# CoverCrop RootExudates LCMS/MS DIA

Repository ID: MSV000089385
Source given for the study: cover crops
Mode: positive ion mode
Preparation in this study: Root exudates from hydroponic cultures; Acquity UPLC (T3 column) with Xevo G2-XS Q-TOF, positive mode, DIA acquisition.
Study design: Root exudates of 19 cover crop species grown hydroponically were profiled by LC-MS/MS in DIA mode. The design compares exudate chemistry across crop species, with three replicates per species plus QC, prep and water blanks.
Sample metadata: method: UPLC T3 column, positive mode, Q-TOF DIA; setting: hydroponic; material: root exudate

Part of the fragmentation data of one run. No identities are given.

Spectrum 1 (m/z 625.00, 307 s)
m/z (Th) | 238.1591 | 253.1826 | 254.1904 | 256.1702 | 268.2063 | 269.2095 | 282.1851 | 296.2013 | 297.2046 | 314.2116 | 315.2151 | 316.2187 | 340.2274
RA | 3 | 1 | 5 | 1 | 5 | 1 | 2 | 12 | 3 | 100 | 21 | 1 | 1

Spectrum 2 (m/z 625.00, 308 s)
m/z (Th) | 89.0601 | 133.0864 | 149.0235 | 177.1122 | 207.0662 | 211.1080 | 229.0477 | 238.1588 | 254.1906 | 268.2063 | 272.2015 | 294.1856 | 296.2008 | 297.2043 | 312.1955 | 313.1845 | 314.2117 | 314.3911 | 315.2148 | 338.2107 | 428.2313 | 450.2934 | 499.2304 | 563.3776 | 564.3801 | 597.3461 | 611.3248 | 613.3394
RA | 4 | 7 | 8 | 3 | 4 | 3 | 2 | 3 | 3 | 4 | 4 | 5 | 10 | 2 | 4 | 3 | 100 | 4 | 22 | 3 | 3 | 3 | 5 | 9 | 3 | 5 | 3 | 2

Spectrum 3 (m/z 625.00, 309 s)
m/z (Th) | 89.0600 | 114.0915 | 133.0866 | 149.0236 | 177.1124 | 201.0467 | 207.0662 | 211.1054 | 226.1230 | 272.2007 | 279.0941 | 294.1855 | 295.1888 | 296.1998 | 311.1786 | 312.1960 | 313.1869 | 314.2116 | 315.2140 | 338.2116 | 428.2306 | 450.2933 | 499.2303 | 563.3773 | 564.3806 | 597.3447 | 611.3261 | 613.3387
RA | 10 | 6 | 18 | 16 | 8 | 7 | 7 | 10 | 7 | 6 | 6 | 28 | 7 | 11 | 6 | 24 | 12 | 100 | 21 | 5 | 8 | 11 | 16 | 20 | 6 | 10 | 7 | 7

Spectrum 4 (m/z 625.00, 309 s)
m/z (Th) | 89.0599 | 114.0920 | 133.0866 | 149.0235 | 177.1123 | 194.0967 | 195.1052 | 211.1045 | 224.1082 | 225.0940 | 226.0635 | 226.1222 | 264.1747 | 279.0942 | 294.1856 | 295.1885 | 296.1994 | 311.1773 | 312.1959 | 313.1891 | 314.2112 | 315.2138 | 428.2344 | 450.2940 | 499.2303 | 563.3773 | 597.3463 | 611.3244
RA | 18 | 14 | 38 | 26 | 15 | 16 | 14 | 27 | 15 | 17 | 14 | 24 | 16 | 14 | 100 | 23 | 15 | 15 | 97 | 42 | 91 | 17 | 19 | 31 | 28 | 42 | 25 | 15

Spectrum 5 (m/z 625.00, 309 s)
m/z (Th) | 89.0601 | 114.0918 | 133.0869 | 149.0235 | 149.0844 | 194.0966 | 195.1048 | 211.1031 | 224.1076 | 225.0929 | 226.0638 | 226.1230 | 264.1747 | 294.1857 | 295.1890 | 299.1649 | 311.1769 | 312.1958 | 313.1916 | 314.2104 | 365.1938 | 428.2401 | 450.2940 | 499.2303 | 506.3381 | 563.3773 | 597.3456 | 611.3252
RA | 10 | 11 | 20 | 13 | 9 | 12 | 9 | 16 | 11 | 14 | 12 | 18 | 11 | 72 | 17 | 10 | 12 | 100 | 36 | 31 | 11 | 20 | 19 | 11 | 11 | 28 | 24 | 10

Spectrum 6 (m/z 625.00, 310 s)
m/z (Th) | 114.0919 | 133.0868 | 149.0236 | 149.0847 | 194.0963 | 197.0964 | 201.0472 | 211.1014 | 224.1079 | 225.0923 | 226.0641 | 226.1222 | 262.1591 | 294.1859 | 295.1884 | 299.1650 | 311.1717 | 312.1958 | 313.1940 | 314.2089 | 365.1933 | 428.2424 | 450.2940 | 463.2331 | 506.3376 | 563.3769 | 597.3464 | 611.3253
RA | 7 | 10 | 8 | 7 | 6 | 7 | 6 | 8 | 6 | 12 | 10 | 9 | 7 | 38 | 9 | 8 | 8 | 100 | 29 | 14 | 9 | 21 | 8 | 6 | 8 | 17 | 21 | 7

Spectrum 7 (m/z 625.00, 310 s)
m/z (Th) | 114.0919 | 133.0869 | 149.0240 | 149.0851 | 197.0968 | 201.0473 | 206.0972 | 211.1040 | 225.0921 | 226.0638 | 262.1599 | 294.1858 | 295.1883 | 299.1651 | 311.1678 | 312.1959 | 313.1971 | 314.2083 | 356.2227 | 359.2190 | 365.1941 | 428.2433 | 429.2464 | 506.3379 | 563.3771 | 597.3461 | 598.3492 | 611.3258
RA | 4 | 6 | 4 | 4 | 6 | 4 | 4 | 4 | 11 | 6 | 9 | 16 | 4 | 6 | 5 | 100 | 24 | 8 | 5 | 4 | 6 | 17 | 4 | 6 | 10 | 18 | 5 | 6

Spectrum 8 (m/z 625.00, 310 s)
m/z (Th) | 114.0923 | 133.0868 | 149.0237 | 149.0850 | 197.0966 | 201.0471 | 206.0973 | 225.0921 | 226.0636 | 262.1596 | 279.0941 | 279.1619 | 294.1850 | 299.1650 | 311.1664 | 312.1959 | 312.3751 | 313.1982 | 314.2070 | 356.2213 | 359.2191 | 369.1664 | 428.2433 | 506.3379 | 563.3771 | 597.3454 | 598.3496 | 611.3246
RA | 3 | 4 | 3 | 3 | 6 | 3 | 4 | 10 | 4 | 10 | 3 | 3 | 7 | 4 | 4 | 100 | 3 | 23 | 5 | 4 | 3 | 4 | 10 | 5 | 5 | 15 | 4 | 4

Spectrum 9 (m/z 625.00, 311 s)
m/z (Th) | 114.0920 | 133.0865 | 149.0239 | 197.0966 | 201.0472 | 206.0969 | 225.0917 | 262.1592 | 263.1624 | 279.0940 | 279.1619 | 283.1703 | 294.1852 | 295.1864 | 299.1649 | 311.1649 | 312.1959 | 312.3751 | 313.1983 | 314.2067 | 356.2213 | 369.1673 | 428.2441 | 506.3380 | 508.3524 | 597.3456 | 598.3484 | 611.3245
RA | 3 | 3 | 3 | 7 | 3 | 4 | 11 | 10 | 3 | 2 | 6 | 3 | 7 | 2 | 3 | 5 | 100 | 4 | 22 | 4 | 3 | 5 | 6 | 4 | 4 | 11 | 3 | 4

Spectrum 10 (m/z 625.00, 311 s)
m/z (Th) | 114.0919 | 133.0869 | 149.0236 | 197.0967 | 206.0975 | 211.1038 | 225.0918 | 243.1022 | 262.1595 | 263.1626 | 279.1619 | 280.1678 | 283.1699 | 294.1854 | 295.1885 | 311.1652 | 312.1959 | 312.3750 | 313.1986 | 314.2060 | 369.1668 | 384.2169 | 428.2427 | 506.3373 | 508.3532 | 509.3564 | 597.3456 | 611.3244
RA | 3 | 3 | 3 | 10 | 4 | 3 | 14 | 3 | 11 | 3 | 11 | 4 | 4 | 12 | 3 | 6 | 100 | 3 | 23 | 4 | 7 | 5 | 3 | 4 | 11 | 3 | 8 | 5

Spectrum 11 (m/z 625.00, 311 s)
m/z (Th) | 114.0918 | 149.0242 | 194.0969 | 195.1048 | 197.0964 | 206.0970 | 211.1026 | 224.1080 | 225.0917 | 226.1591 | 262.1589 | 279.1619 | 280.1663 | 283.1694 | 294.1852 | 295.1876 | 311.1647 | 312.1958 | 313.1983 | 314.2074 | 369.1665 | 384.2164 | 409.2839 | 506.3372 | 508.3529 | 509.3560 | 597.3455 | 611.3245
RA | 4 | 5 | 4 | 5 | 13 | 4 | 6 | 4 | 18 | 4 | 11 | 21 | 5 | 6 | 20 | 5 | 8 | 100 | 22 | 5 | 10 | 11 | 4 | 4 | 24 | 8 | 5 | 5

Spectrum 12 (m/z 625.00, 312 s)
m/z (Th) | 114.0913 | 149.0234 | 194.0961 | 195.1040 | 197.0962 | 201.0470 | 211.1038 | 225.0919 | 226.1590 | 243.1017 | 262.1590 | 265.1585 | 279.1621 | 280.1657 | 280.2059 | 283.1698 | 294.1856 | 295.1878 | 311.1653 | 312.1957 | 313.1977 | 340.2284 | 369.1667 | 384.2168 | 409.2849 | 506.3374 | 508.3532 | 509.3562
RA | 7 | 7 | 6 | 9 | 17 | 6 | 7 | 24 | 9 | 5 | 12 | 6 | 36 | 8 | 6 | 8 | 31 | 8 | 11 | 100 | 21 | 9 | 14 | 20 | 9 | 5 | 48 | 16

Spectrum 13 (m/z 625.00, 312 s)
m/z (Th) | 114.0917 | 149.0237 | 195.1049 | 197.0965 | 201.0471 | 208.1122 | 225.0917 | 226.1590 | 238.1585 | 243.1020 | 248.1432 | 262.1593 | 279.1620 | 280.1659 | 283.1691 | 294.1852 | 295.1890 | 298.1802 | 311.1649 | 312.1956 | 313.1969 | 340.2275 | 341.2349 | 369.1663 | 384.2167 | 409.2845 | 508.3529 | 509.3564
RA | 13 | 13 | 18 | 22 | 9 | 9 | 35 | 17 | 9 | 9 | 10 | 14 | 52 | 13 | 10 | 46 | 12 | 12 | 16 | 100 | 23 | 30 | 9 | 22 | 33 | 15 | 81 | 25

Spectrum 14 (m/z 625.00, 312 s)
m/z (Th) | 114.0919 | 149.0235 | 195.1050 | 197.0964 | 201.0470 | 211.0752 | 225.0911 | 226.1590 | 238.1590 | 243.1024 | 248.1445 | 265.1589 | 279.0943 | 279.1616 | 294.1853 | 295.1869 | 298.1805 | 299.1750 | 311.1649 | 312.1956 | 313.1953 | 340.2276 | 341.2337 | 369.1669 | 384.2167 | 409.2847 | 508.3533 | 509.3568
RA | 27 | 21 | 25 | 25 | 22 | 16 | 46 | 35 | 18 | 18 | 16 | 14 | 21 | 62 | 58 | 14 | 35 | 14 | 22 | 87 | 21 | 80 | 25 | 34 | 52 | 20 | 100 | 32

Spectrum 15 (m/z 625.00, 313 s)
m/z (Th) | 114.0913 | 133.0875 | 149.0236 | 195.1046 | 197.0967 | 201.0471 | 211.0760 | 225.0917 | 226.1591 | 238.1591 | 243.1019 | 279.0940 | 279.1615 | 283.1697 | 294.1853 | 298.1803 | 311.1656 | 312.1956 | 331.2095 | 340.2277 | 341.2346 | 369.1674 | 384.2173 | 461.2375 | 508.3529 | 509.3567 | 563.3768 | 604.4038
RA | 34 | 17 | 23 | 19 | 17 | 22 | 19 | 37 | 42 | 21 | 15 | 22 | 39 | 14 | 38 | 46 | 19 | 47 | 16 | 100 | 30 | 34 | 44 | 15 | 62 | 19 | 25 | 17

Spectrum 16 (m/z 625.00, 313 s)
m/z (Th) | 114.0912 | 133.0868 | 149.0234 | 195.1057 | 201.0468 | 211.0760 | 225.0910 | 226.1589 | 227.1055 | 238.1600 | 279.0941 | 279.1618 | 294.1846 | 298.1798 | 311.1656 | 312.1942 | 328.1905 | 331.2076 | 340.2275 | 341.2350 | 366.1864 | 369.1671 | 384.2163 | 461.2370 | 508.3540 | 531.2197 | 563.3767 | 604.4028
RA | 42 | 24 | 28 | 17 | 24 | 23 | 31 | 52 | 17 | 26 | 25 | 22 | 27 | 43 | 18 | 27 | 22 | 28 | 100 | 34 | 18 | 42 | 37 | 18 | 36 | 19 | 44 | 26

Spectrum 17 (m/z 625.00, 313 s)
m/z (Th) | 114.0915 | 133.0876 | 149.0236 | 201.0465 | 225.0921 | 226.1588 | 227.1066 | 227.1700 | 238.1584 | 265.1599 | 279.0937 | 282.1863 | 283.1715 | 298.1806 | 310.1799 | 311.1662 | 328.1910 | 331.2086 | 340.2276 | 341.2354 | 366.1844 | 369.1674 | 384.2169 | 531.2207 | 563.3771 | 593.4116 | 604.4031 | 604.9059
RA | 68 | 60 | 48 | 45 | 39 | 84 | 33 | 32 | 33 | 30 | 43 | 36 | 30 | 52 | 30 | 28 | 52 | 63 | 100 | 36 | 44 | 76 | 33 | 45 | 82 | 34 | 49 | 35

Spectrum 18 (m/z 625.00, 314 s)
m/z (Th) | 89.0599 | 114.0916 | 133.0867 | 149.0232 | 177.1124 | 201.0468 | 226.1588 | 227.1066 | 238.1593 | 264.1743 | 265.1600 | 279.0941 | 282.1857 | 283.1729 | 298.1812 | 310.1809 | 328.1908 | 331.2088 | 340.2277 | 366.1836 | 369.1675 | 450.2431 | 531.2198 | 563.3768 | 582.4205 | 593.4112 | 604.4035 | 604.9044
RA | 44 | 79 | 88 | 53 | 39 | 53 | 75 | 39 | 34 | 42 | 38 | 53 | 51 | 33 | 38 | 44 | 64 | 77 | 55 | 59 | 91 | 37 | 49 | 100 | 36 | 48 | 66 | 45

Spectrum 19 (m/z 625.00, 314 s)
m/z (Th) | 89.0600 | 100.1122 | 114.0917 | 133.0867 | 149.0242 | 177.1127 | 201.0477 | 226.1591 | 227.1064 | 264.1744 | 265.1614 | 279.0944 | 282.1860 | 283.1710 | 310.1801 | 328.1903 | 331.2081 | 340.2262 | 366.1842 | 369.1678 | 450.2432 | 531.2202 | 563.3777 | 564.3804 | 582.4225 | 593.4108 | 604.4037 | 604.9055
RA | 52 | 25 | 62 | 100 | 49 | 46 | 43 | 51 | 30 | 36 | 32 | 41 | 41 | 24 | 33 | 48 | 58 | 26 | 40 | 62 | 49 | 29 | 94 | 25 | 33 | 40 | 65 | 37

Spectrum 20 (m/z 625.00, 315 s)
m/z (Th) | 89.0601 | 114.0916 | 133.0865 | 149.0232 | 177.1125 | 201.0467 | 221.1363 | 226.1591 | 227.1066 | 264.1717 | 265.1625 | 279.0939 | 282.1858 | 310.1809 | 328.1907 | 331.2089 | 340.2273 | 369.1681 | 450.2431 | 450.7453 | 563.3775 | 564.3817 | 582.4221 | 593.4121 | 604.4044 | 604.9048 | 613.3408 | 619.3916
RA | 53 | 44 | 100 | 49 | 45 | 31 | 21 | 34 | 20 | 24 | 21 | 30 | 23 | 27 | 27 | 41 | 20 | 29 | 57 | 22 | 85 | 23 | 22 | 30 | 47 | 33 | 20 | 30

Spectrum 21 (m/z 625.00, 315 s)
m/z (Th) | 89.0597 | 114.0914 | 133.0864 | 149.0235 | 177.1121 | 201.0471 | 207.0670 | 210.1469 | 221.1360 | 226.1575 | 265.1622 | 279.0941 | 296.2009 | 310.1807 | 331.2082 | 340.2272 | 370.2004 | 447.2346 | 450.2437 | 450.7435 | 563.3770 | 564.3796 | 582.4214 | 593.4108 | 604.4036 | 604.9031 | 613.3389 | 619.3900
RA | 52 | 44 | 100 | 52 | 47 | 27 | 18 | 19 | 19 | 23 | 18 | 29 | 62 | 23 | 49 | 21 | 24 | 17 | 49 | 18 | 75 | 19 | 23 | 25 | 42 | 27 | 18 | 47

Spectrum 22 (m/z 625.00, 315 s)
m/z (Th) | 89.0598 | 114.0914 | 133.0862 | 149.0232 | 177.1118 | 182.1447 | 194.0968 | 201.0474 | 207.0661 | 226.1579 | 279.0934 | 280.2060 | 296.2009 | 297.2039 | 310.1805 | 331.2082 | 340.2273 | 370.2004 | 409.2842 | 410.2882 | 450.2435 | 563.3759 | 582.4210 | 593.3317 | 593.4094 | 604.4033 | 604.9047 | 619.3894
RA | 10 | 10 | 21 | 13 | 9 | 7 | 5 | 7 | 5 | 6 | 7 | 8 | 100 | 23 | 6 | 18 | 6 | 4 | 33 | 10 | 10 | 13 | 5 | 5 | 6 | 10 | 7 | 13

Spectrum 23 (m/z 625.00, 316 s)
m/z (Th) | 89.0598 | 114.0920 | 133.0865 | 139.0886 | 149.0233 | 177.1117 | 182.1434 | 191.0738 | 192.0801 | 194.0965 | 195.1042 | 201.0468 | 208.1129 | 226.1590 | 264.1729 | 280.2060 | 281.1758 | 281.1917 | 296.2010 | 297.2043 | 298.2060 | 331.2090 | 364.2633 | 409.2847 | 410.2881 | 411.2909 | 604.4028 | 619.3902
RA | 2 | 3 | 5 | 3 | 3 | 2 | 10 | 2 | 2 | 5 | 2 | 2 | 2 | 2 | 3 | 10 | 2 | 2 | 100 | 23 | 3 | 7 | 6 | 45 | 13 | 2 | 2 | 3

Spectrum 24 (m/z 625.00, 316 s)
m/z (Th) | 114.0918 | 133.0867 | 139.0884 | 146.0962 | 149.0235 | 180.0809 | 182.1436 | 191.0734 | 192.0806 | 193.0882 | 194.0965 | 195.1028 | 196.1113 | 208.1121 | 264.1739 | 280.2059 | 281.1762 | 281.1912 | 296.2013 | 297.2053 | 331.2088 | 334.2531 | 364.2631 | 365.2699 | 409.2848 | 409.4893 | 410.2878 | 411.2906
RA | 2 | 3 | 8 | 2 | 2 | 3 | 24 | 4 | 4 | 3 | 8 | 4 | 2 | 3 | 5 | 20 | 3 | 6 | 100 | 19 | 7 | 2 | 12 | 3 | 87 | 3 | 26 | 3

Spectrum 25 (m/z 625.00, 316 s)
m/z (Th) | 139.0886 | 140.0963 | 146.0968 | 180.0814 | 181.0881 | 182.1436 | 190.0657 | 191.0735 | 192.0806 | 193.0884 | 194.0964 | 195.1030 | 196.1110 | 208.1121 | 209.1181 | 250.1589 | 264.1744 | 265.1780 | 280.2062 | 281.1916 | 296.2006 | 297.2042 | 331.2095 | 334.2527 | 364.2636 | 365.2700 | 409.2849 | 410.2899
RA | 7 | 2 | 2 | 2 | 1 | 21 | 1 | 3 | 3 | 2 | 6 | 2 | 1 | 2 | 1 | 1 | 4 | 1 | 16 | 6 | 100 | 21 | 3 | 2 | 10 | 3 | 49 | 14

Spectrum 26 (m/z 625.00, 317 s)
m/z (Th) | 139.0885 | 140.0963 | 146.0965 | 180.0809 | 182.1435 | 190.0654 | 191.0733 | 192.0805 | 193.0882 | 194.0963 | 195.1035 | 196.1112 | 208.1120 | 209.1186 | 264.1745 | 280.2062 | 281.1924 | 281.2119 | 296.2014 | 297.2047 | 308.2221 | 331.2091 | 334.2529 | 364.2635 | 365.2694 | 409.2849 | 410.2883 | 411.2946
RA | 7 | 1 | 2 | 2 | 19 | 1 | 3 | 3 | 2 | 5 | 2 | 1 | 2 | 1 | 3 | 14 | 4 | 1 | 100 | 18 | 1 | 3 | 2 | 9 | 2 | 58 | 15 | 2

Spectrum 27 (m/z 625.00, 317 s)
m/z (Th) | 139.0886 | 140.0959 | 146.0964 | 180.0814 | 182.1436 | 190.0657 | 191.0733 | 192.0806 | 193.0881 | 194.0965 | 195.1030 | 196.1113 | 208.1119 | 264.1746 | 280.2062 | 281.1933 | 281.2111 | 296.2013 | 297.2048 | 298.2103 | 308.2223 | 331.2094 | 334.2531 | 364.2635 | 365.2703 | 409.2850 | 410.2886 | 411.2914
RA | 6 | 1 | 2 | 2 | 19 | 1 | 3 | 3 | 2 | 5 | 2 | 1 | 2 | 2 | 15 | 4 | 1 | 100 | 20 | 2 | 1 | 3 | 2 | 9 | 3 | 74 | 20 | 2

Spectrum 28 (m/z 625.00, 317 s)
m/z (Th) | 130.0862 | 139.0886 | 140.0962 | 146.0963 | 180.0812 | 182.1436 | 191.0731 | 192.0805 | 193.0882 | 194.0963 | 195.1033 | 208.1115 | 264.1745 | 280.2060 | 281.1933 | 281.2091 | 296.2012 | 297.2051 | 298.2074 | 308.2215 | 331.2094 | 334.2527 | 364.2635 | 365.2701 | 409.2849 | 410.2879 | 411.2891 | 591.3178
RA | 1 | 6 | 1 | 2 | 2 | 20 | 2 | 2 | 2 | 4 | 2 | 1 | 2 | 15 | 3 | 2 | 100 | 21 | 2 | 1 | 5 | 2 | 9 | 3 | 94 | 23 | 2 | 1

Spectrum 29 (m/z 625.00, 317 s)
m/z (Th) | 139.0884 | 146.0965 | 182.1437 | 191.0743 | 192.0813 | 193.0887 | 194.0965 | 195.1029 | 208.1121 | 238.1588 | 264.1745 | 280.2063 | 281.2092 | 296.2014 | 297.2044 | 308.2219 | 324.1957 | 331.2093 | 334.2533 | 335.1255 | 340.2278 | 341.2337 | 364.2638 | 365.2698 | 409.2854 | 409.4898 | 410.2885 | 411.2907
RA | 8 | 2 | 27 | 4 | 3 | 2 | 5 | 2 | 2 | 3 | 3 | 22 | 4 | 75 | 16 | 2 | 2 | 13 | 2 | 2 | 9 | 3 | 13 | 4 | 100 | 4 | 30 | 4

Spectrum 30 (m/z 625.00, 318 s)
m/z (Th) | 114.0916 | 133.0871 | 139.0882 | 182.1434 | 191.0737 | 194.0961 | 201.0468 | 211.1129 | 238.1589 | 280.2061 | 281.2081 | 294.1858 | 296.2008 | 297.2039 | 313.1432 | 331.2086 | 332.2119 | 335.1248 | 340.2271 | 341.2317 | 355.1517 | 364.2633 | 367.1516 | 409.2847 | 409.4896 | 410.2878 | 411.2899 | 619.3893
RA | 4 | 4 | 7 | 23 | 3 | 4 | 3 | 4 | 5 | 20 | 4 | 6 | 56 | 12 | 3 | 27 | 4 | 6 | 38 | 11 | 4 | 13 | 3 | 100 | 3 | 27 | 3 | 3

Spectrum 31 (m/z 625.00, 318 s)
m/z (Th) | 84.9598 | 89.0601 | 114.0920 | 133.0865 | 139.0886 | 182.1438 | 201.0485 | 211.1131 | 226.1596 | 238.1598 | 279.0945 | 280.2065 | 294.1858 | 295.1789 | 296.2014 | 297.2048 | 313.1454 | 330.1719 | 331.2095 | 332.2142 | 335.1262 | 340.2279 | 341.2321 | 364.2641 | 367.1528 | 409.2858 | 410.2899 | 619.3929
RA | 6 | 5 | 6 | 6 | 4 | 16 | 4 | 4 | 4 | 7 | 4 | 10 | 12 | 4 | 27 | 6 | 5 | 6 | 36 | 5 | 8 | 100 | 24 | 6 | 6 | 53 | 14 | 4

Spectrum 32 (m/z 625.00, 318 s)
m/z (Th) | 114.0915 | 133.0872 | 149.0240 | 182.1432 | 201.0478 | 211.1127 | 226.1593 | 238.1591 | 279.0937 | 280.2065 | 294.1855 | 295.1855 | 296.1997 | 312.1961 | 313.1444 | 330.1707 | 331.2091 | 332.2132 | 335.1259 | 340.2272 | 340.4142 | 341.2313 | 342.2340 | 367.1515 | 409.2848 | 410.2879 | 563.3774 | 619.3906
RA | 4 | 4 | 2 | 3 | 3 | 4 | 3 | 5 | 3 | 3 | 11 | 3 | 9 | 3 | 4 | 5 | 23 | 3 | 8 | 100 | 4 | 24 | 3 | 5 | 15 | 4 | 4 | 3

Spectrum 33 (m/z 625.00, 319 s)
m/z (Th) | 114.0917 | 133.0868 | 149.0239 | 201.0474 | 211.1121 | 226.1590 | 238.1590 | 279.0938 | 294.1857 | 295.1878 | 296.2005 | 311.2000 | 312.1971 | 313.1443 | 329.1921 | 330.1718 | 331.2090 | 332.2122 | 335.1260 | 340.2273 | 340.4141 | 341.2311 | 342.2338 | 367.1517 | 409.2855 | 410.2897 | 563.3776 | 619.3898
RA | 3 | 3 | 2 | 2 | 3 | 3 | 3 | 2 | 10 | 3 | 5 | 2 | 2 | 5 | 3 | 4 | 17 | 2 | 8 | 100 | 4 | 24 | 3 | 5 | 6 | 2 | 5 | 2

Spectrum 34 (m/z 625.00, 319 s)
m/z (Th) | 114.0917 | 133.0864 | 149.0234 | 195.1079 | 201.0471 | 211.1121 | 226.1588 | 238.1589 | 279.0933 | 294.1853 | 295.1869 | 296.2002 | 299.1650 | 311.2001 | 312.1977 | 313.1435 | 329.1913 | 330.1711 | 331.2085 | 332.2129 | 335.1258 | 340.2270 | 340.4137 | 341.2308 | 342.2334 | 367.1516 | 409.2837 | 563.3764
RA | 5 | 4 | 2 | 2 | 3 | 3 | 4 | 3 | 2 | 12 | 3 | 4 | 2 | 5 | 4 | 5 | 3 | 3 | 18 | 3 | 10 | 100 | 3 | 24 | 3 | 5 | 4 | 6

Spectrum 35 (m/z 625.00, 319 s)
m/z (Th) | 114.0916 | 133.0861 | 201.0479 | 211.1122 | 226.1590 | 238.1588 | 279.0944 | 294.1854 | 295.1871 | 296.2000 | 299.1652 | 311.2000 | 312.1974 | 313.1445 | 329.1911 | 331.2093 | 332.2131 | 335.1267 | 338.2115 | 340.2275 | 341.2319 | 354.2064 | 367.1516 | 409.2847 | 451.2780 | 472.2575 | 522.3687 | 563.3780
RA | 8 | 8 | 4 | 4 | 9 | 5 | 4 | 17 | 4 | 5 | 4 | 9 | 10 | 6 | 5 | 31 | 5 | 11 | 4 | 100 | 25 | 5 | 6 | 6 | 5 | 3 | 6 | 10

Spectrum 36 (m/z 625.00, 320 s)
m/z (Th) | 89.0601 | 114.0917 | 133.0866 | 201.0477 | 226.1591 | 238.1592 | 279.0941 | 294.1855 | 296.1998 | 299.1651 | 311.1998 | 312.1968 | 329.1886 | 331.2092 | 332.2124 | 335.1274 | 338.2114 | 340.2272 | 341.2322 | 354.2065 | 367.1510 | 409.2847 | 418.3289 | 451.2769 | 472.2566 | 522.3683 | 523.3740 | 563.3774
RA | 9 | 17 | 18 | 8 | 21 | 8 | 9 | 30 | 9 | 10 | 16 | 30 | 11 | 63 | 10 | 14 | 15 | 100 | 27 | 17 | 9 | 13 | 9 | 11 | 11 | 24 | 10 | 22

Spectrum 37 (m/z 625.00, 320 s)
m/z (Th) | 89.0597 | 114.0912 | 133.0863 | 177.1118 | 201.0469 | 211.1122 | 226.1587 | 279.0939 | 294.1855 | 296.2005 | 299.1648 | 311.2016 | 312.1963 | 329.1907 | 331.2090 | 332.2123 | 338.2111 | 339.2154 | 340.2269 | 341.2340 | 354.2071 | 409.2843 | 418.3299 | 451.2779 | 472.2568 | 522.3687 | 523.3735 | 563.3778
RA | 21 | 30 | 41 | 18 | 15 | 13 | 35 | 14 | 43 | 33 | 19 | 16 | 62 | 18 | 100 | 14 | 58 | 14 | 75 | 23 | 30 | 24 | 14 | 18 | 32 | 60 | 21 | 35

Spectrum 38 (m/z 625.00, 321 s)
m/z (Th) | 89.0601 | 114.0917 | 133.0866 | 177.1123 | 201.0471 | 211.1122 | 226.1590 | 279.0937 | 294.1854 | 296.2010 | 297.2037 | 299.1645 | 310.2164 | 312.1960 | 329.1907 | 331.2090 | 338.2115 | 339.2150 | 340.2264 | 341.2357 | 354.2070 | 409.2835 | 451.2770 | 472.2554 | 472.7578 | 522.3686 | 523.3728 | 563.3765
RA | 21 | 25 | 40 | 18 | 13 | 10 | 24 | 13 | 35 | 100 | 23 | 15 | 11 | 45 | 15 | 61 | 99 | 24 | 27 | 10 | 26 | 17 | 11 | 26 | 11 | 46 | 18 | 20

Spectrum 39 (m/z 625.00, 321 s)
m/z (Th) | 89.0599 | 114.0914 | 133.0863 | 177.1125 | 194.0971 | 201.0474 | 211.1119 | 226.1592 | 238.1596 | 279.0937 | 294.1850 | 296.2009 | 297.2037 | 299.1654 | 310.2162 | 312.1961 | 329.1903 | 331.2089 | 338.2113 | 339.2148 | 340.2247 | 354.2069 | 355.2109 | 409.2840 | 472.2563 | 522.3685 | 523.3742 | 563.3777
RA | 7 | 8 | 13 | 6 | 5 | 5 | 4 | 7 | 5 | 5 | 13 | 100 | 23 | 6 | 8 | 12 | 6 | 18 | 71 | 17 | 7 | 21 | 5 | 5 | 8 | 13 | 5 | 5

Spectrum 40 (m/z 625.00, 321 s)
m/z (Th) | 89.0599 | 114.0917 | 133.0870 | 177.1120 | 194.0968 | 201.0472 | 211.1133 | 226.1592 | 238.1595 | 279.0943 | 281.1769 | 294.1855 | 296.2013 | 297.2041 | 308.1649 | 310.2161 | 312.1965 | 328.1472 | 329.1910 | 331.2093 | 338.2117 | 339.2148 | 340.2242 | 354.2069 | 355.2097 | 472.2571 | 522.3690 | 563.3781
RA | 3 | 5 | 6 | 2 | 4 | 3 | 3 | 3 | 3 | 3 | 3 | 7 | 100 | 23 | 3 | 8 | 3 | 3 | 3 | 8 | 65 | 15 | 4 | 25 | 6 | 3 | 5 | 3

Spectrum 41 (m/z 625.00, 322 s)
m/z (Th) | 114.0917 | 133.0864 | 191.0746 | 194.0971 | 201.0471 | 208.1128 | 211.1130 | 226.1593 | 238.1592 | 279.0932 | 281.1773 | 294.1852 | 296.2012 | 297.2040 | 298.2061 | 308.1646 | 310.2159 | 311.2209 | 328.1469 | 329.1908 | 331.2087 | 338.2115 | 338.3979 | 339.2147 | 340.2218 | 354.2064 | 355.2095 | 563.3787
RA | 4 | 4 | 2 | 4 | 2 | 2 | 3 | 2 | 3 | 2 | 3 | 4 | 100 | 23 | 2 | 4 | 9 | 2 | 3 | 2 | 5 | 73 | 2 | 17 | 3 | 41 | 10 | 3

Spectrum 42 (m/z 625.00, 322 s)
m/z (Th) | 114.0918 | 133.0867 | 149.0237 | 194.0970 | 195.1039 | 201.0474 | 211.1115 | 226.1593 | 238.1589 | 279.0939 | 281.1778 | 294.1854 | 296.2010 | 297.2034 | 298.2058 | 308.1646 | 310.2159 | 328.1468 | 329.1899 | 331.2081 | 338.2113 | 338.3979 | 339.2146 | 340.2212 | 354.2062 | 355.2090 | 563.3771 | 585.2310
RA | 4 | 4 | 2 | 4 | 2 | 2 | 4 | 4 | 4 | 2 | 3 | 4 | 100 | 23 | 2 | 6 | 11 | 3 | 2 | 5 | 86 | 3 | 20 | 3 | 76 | 19 | 4 | 3

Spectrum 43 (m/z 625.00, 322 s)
m/z (Th) | 114.0917 | 133.0869 | 149.0234 | 194.0964 | 201.0471 | 211.1113 | 226.1587 | 238.1593 | 240.1754 | 279.0935 | 294.1852 | 296.2009 | 297.2021 | 308.1645 | 310.2153 | 328.1470 | 329.1898 | 331.2083 | 338.2112 | 339.2139 | 340.2207 | 354.2062 | 354.3969 | 355.2083 | 356.2120 | 387.2019 | 563.3773 | 585.2294
RA | 4 | 4 | 3 | 4 | 3 | 6 | 5 | 5 | 2 | 3 | 3 | 71 | 17 | 6 | 9 | 2 | 2 | 4 | 72 | 17 | 3 | 100 | 3 | 25 | 3 | 3 | 5 | 3

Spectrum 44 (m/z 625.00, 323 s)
m/z (Th) | 100.1125 | 114.0916 | 133.0868 | 149.0240 | 152.0623 | 194.0974 | 201.0468 | 210.1473 | 211.1117 | 226.1587 | 238.1591 | 240.1742 | 279.0931 | 294.1862 | 296.2010 | 297.2000 | 308.1645 | 310.2151 | 331.2079 | 338.2115 | 339.2140 | 354.2063 | 354.3968 | 355.2078 | 356.2098 | 387.2009 | 563.3781 | 585.2321
RA | 2 | 5 | 5 | 3 | 2 | 3 | 4 | 2 | 7 | 8 | 5 | 2 | 3 | 3 | 41 | 11 | 6 | 5 | 3 | 48 | 10 | 100 | 3 | 26 | 3 | 4 | 5 | 3

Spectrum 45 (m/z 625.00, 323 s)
m/z (Th) | 100.1123 | 114.0917 | 128.0638 | 133.0868 | 149.0237 | 201.0473 | 207.0670 | 210.1491 | 211.1112 | 226.1589 | 227.1074 | 227.1698 | 230.1908 | 238.1589 | 238.2171 | 255.2444 | 279.0942 | 296.2011 | 297.1954 | 308.1644 | 310.2169 | 338.2115 | 339.2140 | 354.2063 | 355.2068 | 356.2109 | 387.2000 | 563.3758
RA | 4 | 8 | 3 | 6 | 4 | 5 | 3 | 3 | 11 | 12 | 4 | 3 | 3 | 7 | 4 | 4 | 5 | 27 | 10 | 7 | 3 | 33 | 8 | 100 | 29 | 3 | 8 | 5

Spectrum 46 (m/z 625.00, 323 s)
m/z (Th) | 100.1125 | 114.0918 | 133.0862 | 149.0239 | 165.0696 | 185.0728 | 201.0469 | 207.0671 | 210.1468 | 211.1108 | 213.0670 | 226.1588 | 227.1069 | 228.1625 | 230.1911 | 238.1580 | 255.2431 | 279.0941 | 296.2008 | 297.1921 | 308.1644 | 326.1753 | 337.1416 | 338.2115 | 354.2063 | 355.2038 | 387.2012 | 522.3687
RA | 7 | 16 | 9 | 8 | 6 | 10 | 11 | 6 | 7 | 19 | 8 | 19 | 8 | 7 | 7 | 10 | 9 | 11 | 22 | 12 | 14 | 13 | 8 | 27 | 100 | 32 | 16 | 16

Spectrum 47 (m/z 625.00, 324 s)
m/z (Th) | 100.1122 | 114.0910 | 133.0853 | 149.0233 | 185.0713 | 201.0470 | 211.1102 | 213.0667 | 226.1590 | 227.1076 | 228.1638 | 238.1584 | 255.2439 | 279.0932 | 280.1699 | 296.1998 | 308.1647 | 326.1751 | 327.1751 | 337.1426 | 338.2114 | 354.2065 | 355.2027 | 387.2000 | 409.2849 | 451.2773 | 522.3679 | 523.3730
RA | 17 | 41 | 18 | 19 | 21 | 25 | 39 | 19 | 35 | 17 | 16 | 18 | 18 | 25 | 17 | 26 | 53 | 54 | 16 | 26 | 26 | 100 | 38 | 24 | 25 | 17 | 76 | 27

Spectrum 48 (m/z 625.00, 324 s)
m/z (Th) | 100.1130 | 114.0919 | 133.0865 | 149.0235 | 165.0708 | 185.0722 | 201.0472 | 207.0657 | 211.1101 | 226.1599 | 228.1609 | 238.1592 | 279.0941 | 280.1693 | 296.2007 | 308.1651 | 309.1691 | 326.1758 | 327.1783 | 337.1410 | 354.2064 | 355.2019 | 369.1669 | 387.2010 | 409.2846 | 451.2777 | 522.3694 | 523.3719
RA | 14 | 43 | 18 | 18 | 14 | 15 | 24 | 13 | 29 | 22 | 14 | 15 | 25 | 17 | 16 | 65 | 16 | 62 | 16 | 21 | 35 | 16 | 13 | 18 | 28 | 28 | 100 | 33

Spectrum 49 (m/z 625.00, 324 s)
m/z (Th) | 100.1125 | 114.0916 | 128.0627 | 133.0874 | 149.0235 | 201.0475 | 207.0654 | 211.1105 | 226.1583 | 228.1600 | 230.1902 | 238.1598 | 279.0939 | 280.1703 | 280.2057 | 296.2020 | 308.1649 | 309.1678 | 312.1963 | 326.1756 | 327.1786 | 337.1416 | 354.2052 | 369.1672 | 409.2850 | 451.2777 | 522.3687 | 523.3724
RA | 13 | 49 | 13 | 24 | 20 | 26 | 14 | 24 | 19 | 17 | 12 | 14 | 24 | 17 | 15 | 16 | 69 | 16 | 15 | 54 | 13 | 15 | 15 | 14 | 29 | 48 | 100 | 35

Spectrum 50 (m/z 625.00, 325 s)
m/z (Th) | 89.0600 | 114.0916 | 115.0550 | 128.0634 | 133.0868 | 149.0239 | 165.0700 | 177.1121 | 201.0466 | 207.0664 | 211.1115 | 226.1586 | 228.1631 | 230.1902 | 238.1594 | 279.0941 | 296.2008 | 308.1648 | 309.1686 | 312.1966 | 326.1758 | 369.1663 | 382.2017 | 409.2844 | 451.2784 | 452.2812 | 522.3697 | 523.3729
RA | 17 | 62 | 16 | 17 | 46 | 29 | 17 | 19 | 29 | 18 | 34 | 21 | 27 | 17 | 23 | 28 | 21 | 77 | 18 | 24 | 49 | 22 | 22 | 28 | 76 | 17 | 100 | 32

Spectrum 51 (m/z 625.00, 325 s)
m/z (Th) | 89.0600 | 100.1126 | 114.0916 | 115.0544 | 133.0870 | 149.0237 | 177.1121 | 201.0469 | 207.0661 | 211.1120 | 226.1593 | 228.1628 | 230.1911 | 238.1599 | 262.1630 | 279.0942 | 296.2004 | 308.1646 | 312.1961 | 326.1760 | 338.2120 | 369.1661 | 382.2015 | 409.2845 | 451.2777 | 494.2705 | 522.3694 | 523.3729
RA | 41 | 26 | 91 | 25 | 90 | 48 | 40 | 59 | 29 | 55 | 40 | 41 | 35 | 45 | 31 | 51 | 39 | 91 | 40 | 43 | 28 | 31 | 63 | 29 | 100 | 47 | 92 | 33
